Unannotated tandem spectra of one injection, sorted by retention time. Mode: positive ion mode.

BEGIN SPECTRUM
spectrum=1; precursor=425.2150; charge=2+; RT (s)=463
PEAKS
    69.034[6]
    70.066[3]
    80.050[2]
    81.034[3]
    84.045[17]
    86.097[2]
    96.045[29]
    97.029[7]
    98.061[5]
    109.028[2]
    126.055[25]
    138.055[79]
    144.066[15]
    168.066[36]
    186.076[38]
    276.108[89]
    294.119[100]
    300.317[7]
END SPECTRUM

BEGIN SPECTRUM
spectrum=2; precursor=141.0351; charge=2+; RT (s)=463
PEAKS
    68.050[1]
    81.045[39]
    95.061[18]
    123.056[100]
END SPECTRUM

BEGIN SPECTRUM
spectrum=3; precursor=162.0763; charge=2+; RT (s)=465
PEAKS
    56.050[9]
    79.055[6]
    84.045[43]
    89.039[29]
    91.055[3]
    98.097[6]
    106.066[6]
    107.050[7]
    116.050[100]
    116.071[33]
    116.107[30]
    130.050[19]
    134.060[39]
    144.045[42]
    145.050[5]
END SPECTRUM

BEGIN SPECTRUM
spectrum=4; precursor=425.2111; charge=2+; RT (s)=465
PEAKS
    58.933[2]
    78.464[2]
    81.034[4]
    84.045[15]
    85.761[2]
    86.361[2]
    89.795[2]
    96.045[27]
    97.029[2]
    98.061[7]
    126.055[19]
    138.055[67]
    144.066[14]
    168.066[31]
    186.077[34]
    276.108[84]
    294.118[100]
    300.371[3]
END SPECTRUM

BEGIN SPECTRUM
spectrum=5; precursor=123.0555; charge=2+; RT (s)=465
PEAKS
    54.035[2]
    68.050[5]
    81.045[100]
    95.061[43]
    123.056[91]
END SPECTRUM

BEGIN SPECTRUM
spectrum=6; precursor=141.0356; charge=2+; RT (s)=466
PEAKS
    68.050[3]
    81.045[55]
    95.061[23]
    123.056[100]
END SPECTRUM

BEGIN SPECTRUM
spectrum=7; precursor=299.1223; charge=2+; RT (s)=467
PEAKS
    80.050[6]
    87.045[28]
    108.045[8]
    148.076[7]
    160.076[4]
    178.086[13]
    194.082[16]
    196.097[8]
    221.093[29]
    222.076[80]
    236.092[18]
    239.103[66]
    246.076[33]
    263.103[11]
    264.087[100]
    281.113[7]
    282.098[9]
    299.123[29]
END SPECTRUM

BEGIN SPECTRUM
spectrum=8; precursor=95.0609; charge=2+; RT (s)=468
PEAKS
    66.846[1]
    68.050[17]
    75.621[1]
    75.635[1]
    75.659[1]
    75.669[1]
    78.901[1]
    78.921[1]
    78.940[1]
    78.945[1]
    78.962[1]
    78.996[1]
    82.494[1]
    82.505[1]
    86.299[1]
    90.362[1]
    95.061[100]
    107.885[1]
END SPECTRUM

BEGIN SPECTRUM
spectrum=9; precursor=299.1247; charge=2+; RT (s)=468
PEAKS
    80.050[8]
    87.045[27]
    108.045[11]
    148.076[7]
    160.077[5]
    178.086[14]
    194.081[16]
    196.097[7]
    221.092[29]
    222.076[73]
    236.092[18]
    239.103[75]
    246.076[29]
    263.103[12]
    264.087[100]
    281.112[5]
    282.097[8]
    299.124[31]
END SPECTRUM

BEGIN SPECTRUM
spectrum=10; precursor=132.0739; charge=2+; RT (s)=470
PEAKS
    69.071[6]
    86.097[100]
END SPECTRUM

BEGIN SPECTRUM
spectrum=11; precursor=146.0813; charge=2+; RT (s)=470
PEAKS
    58.066[10]
    58.934[2]
    71.987[2]
    77.939[3]
    78.360[2]
    78.384[3]
    81.761[2]
    85.594[2]
    85.600[2]
    85.657[3]
    86.061[100]
    89.538[2]
    89.748[3]
    93.946[2]
    95.603[2]
    107.873[2]
    121.154[3]
    146.082[16]
END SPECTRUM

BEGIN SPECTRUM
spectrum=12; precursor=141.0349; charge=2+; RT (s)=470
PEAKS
    68.050[2]
    81.045[52]
    95.061[21]
    123.056[100]
END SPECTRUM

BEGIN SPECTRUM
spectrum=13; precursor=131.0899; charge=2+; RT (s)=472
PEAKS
    84.081[23]
    85.048[2]
    85.085[100]
    131.090[60]
END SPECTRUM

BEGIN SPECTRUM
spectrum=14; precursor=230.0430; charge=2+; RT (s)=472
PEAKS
    58.931[2]
    70.066[8]
    74.882[2]
    78.172[2]
    81.607[2]
    85.418[2]
    85.440[3]
    85.470[2]
    96.218[2]
    116.071[2]
    135.056[2]
    171.077[2]
    194.083[8]
    195.077[2]
    196.061[10]
    212.091[14]
    213.088[8]
    230.043[100]
END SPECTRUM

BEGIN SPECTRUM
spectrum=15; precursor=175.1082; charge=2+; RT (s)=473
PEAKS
    55.055[11]
    66.406[2]
    70.692[2]
    72.082[100]
    75.156[2]
    78.381[2]
    78.458[2]
    78.475[2]
    81.964[2]
    81.982[2]
    85.692[2]
    86.097[7]
    95.061[1]
    118.087[77]
    129.102[95]
    153.912[2]
    175.110[7]
    181.838[2]
END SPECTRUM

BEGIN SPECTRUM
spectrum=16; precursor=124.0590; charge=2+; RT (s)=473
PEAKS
    58.934[1]
    68.051[1]
    69.054[4]
    77.940[2]
    78.141[2]
    78.181[2]
    80.050[1]
    81.045[42]
    82.043[12]
    82.049[73]
    93.748[1]
    93.849[1]
    95.061[8]
    96.064[41]
    107.874[1]
    121.780[1]
    124.059[100]
    131.573[1]
END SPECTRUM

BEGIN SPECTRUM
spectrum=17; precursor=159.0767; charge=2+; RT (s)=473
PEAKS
    70.066[100]
    113.071[62]
    114.055[8]
    116.071[19]
    141.066[4]
    159.077[18]
END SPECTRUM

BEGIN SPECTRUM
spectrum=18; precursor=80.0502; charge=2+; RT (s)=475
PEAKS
    53.039[2]
    80.050[100]
END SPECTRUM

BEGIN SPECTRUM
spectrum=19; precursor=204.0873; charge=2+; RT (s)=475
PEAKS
    56.050[1]
    57.035[3]
    68.050[11]
    82.066[1]
    84.045[34]
    94.066[3]
    96.045[1]
    112.076[2]
    114.055[10]
    130.050[19]
    140.071[6]
    142.050[22]
    156.011[3]
    158.081[5]
    158.117[1]
    168.066[6]
    186.076[100]
    204.087[27]
END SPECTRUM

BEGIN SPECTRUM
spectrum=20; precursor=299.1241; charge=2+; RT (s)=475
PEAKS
    80.050[6]
    87.045[27]
    108.045[11]
    148.076[5]
    160.076[5]
    178.086[12]
    194.081[15]
    196.097[8]
    221.092[30]
    222.076[72]
    236.092[18]
    239.103[77]
    246.076[31]
    263.102[13]
    264.087[100]
    281.114[5]
    282.098[11]
    299.124[36]
END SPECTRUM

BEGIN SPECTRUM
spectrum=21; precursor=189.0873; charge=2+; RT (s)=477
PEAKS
    56.050[3]
    83.061[2]
    84.045[56]
    102.055[5]
    129.066[4]
    130.050[100]
    143.081[3]
    144.066[2]
    145.061[2]
    147.077[7]
    171.076[3]
    172.060[14]
    189.086[4]
END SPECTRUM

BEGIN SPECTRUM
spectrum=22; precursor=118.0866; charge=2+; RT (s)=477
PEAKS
    58.066[2]
    59.074[1]
    70.066[2]
    72.082[100]
    118.087[31]
END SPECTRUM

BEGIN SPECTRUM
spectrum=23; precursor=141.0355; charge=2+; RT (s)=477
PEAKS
    68.050[3]
    81.045[49]
    95.061[22]
    123.056[100]
END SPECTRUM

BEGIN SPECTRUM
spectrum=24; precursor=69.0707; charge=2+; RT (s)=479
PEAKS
    54.127[59]
    58.936[54]
    69.071[100]
    74.900[64]
    77.745[52]
    78.098[51]
    78.188[55]
    78.194[76]
    78.207[55]
    78.218[64]
    81.704[60]
    81.710[64]
    81.736[56]
    85.455[59]
    85.463[64]
    85.469[59]
    85.478[58]
    89.486[56]
END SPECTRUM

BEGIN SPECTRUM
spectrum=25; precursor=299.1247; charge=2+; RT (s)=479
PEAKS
    80.050[6]
    87.045[27]
    108.045[9]
    132.045[4]
    148.076[5]
    178.087[12]
    194.081[15]
    196.097[7]
    221.092[28]
    222.076[65]
    236.092[19]
    239.103[73]
    246.076[29]
    263.103[13]
    264.087[100]
    281.114[6]
    282.098[11]
    299.124[32]
END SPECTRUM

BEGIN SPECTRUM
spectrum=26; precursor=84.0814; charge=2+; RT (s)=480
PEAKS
    52.628[1]
    56.050[3]
    67.055[2]
    69.058[1]
    74.936[1]
    78.139[1]
    78.152[1]
    78.172[1]
    78.230[1]
    81.684[1]
    81.721[1]
    81.742[1]
    81.747[1]
    82.066[7]
    84.081[100]
    86.365[1]
    93.809[1]
    93.840[1]
END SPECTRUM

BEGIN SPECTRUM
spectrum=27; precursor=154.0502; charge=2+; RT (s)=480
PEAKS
    53.039[4]
    78.826[1]
    78.850[1]
    80.050[6]
    81.034[1]
    82.371[1]
    92.050[3]
    107.877[1]
    108.045[4]
    109.052[3]
    110.060[1]
    111.039[1]
    112.040[3]
    126.055[33]
    131.160[1]
    136.040[3]
    137.019[1]
    154.050[100]
END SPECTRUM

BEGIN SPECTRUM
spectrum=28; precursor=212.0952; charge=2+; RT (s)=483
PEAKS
    58.066[5]
    59.050[1]
    70.066[1]
    72.082[4]
    84.081[1]
    88.076[1]
    90.092[2]
    96.045[1]
    112.022[1]
    123.011[4]
    126.056[1]
    152.071[1]
    166.032[2]
    168.069[1]
    212.095[100]
END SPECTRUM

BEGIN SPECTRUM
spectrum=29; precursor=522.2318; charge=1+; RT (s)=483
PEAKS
    69.071[8]
    86.097[51]
    132.102[100]
    522.235[10]
END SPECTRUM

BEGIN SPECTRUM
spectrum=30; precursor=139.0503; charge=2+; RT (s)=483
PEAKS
    66.035[4]
    68.050[2]
    69.045[1]
    74.087[4]
    89.580[1]
    92.111[31]
    93.045[31]
    95.061[13]
    97.040[2]
    121.040[52]
    139.050[100]
END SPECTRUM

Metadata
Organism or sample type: Homo sapiens
MS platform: Thermo Q Exactive HF hybrid Orbitrap
Material: feces
Clinical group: not peanut allergic (tolerant)
Run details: chromatography: HILIC; SeQuant ZIC-pHILIC (150 x 2.1 mm,5um); allergic infant: Tolerant 8 yrs
Study: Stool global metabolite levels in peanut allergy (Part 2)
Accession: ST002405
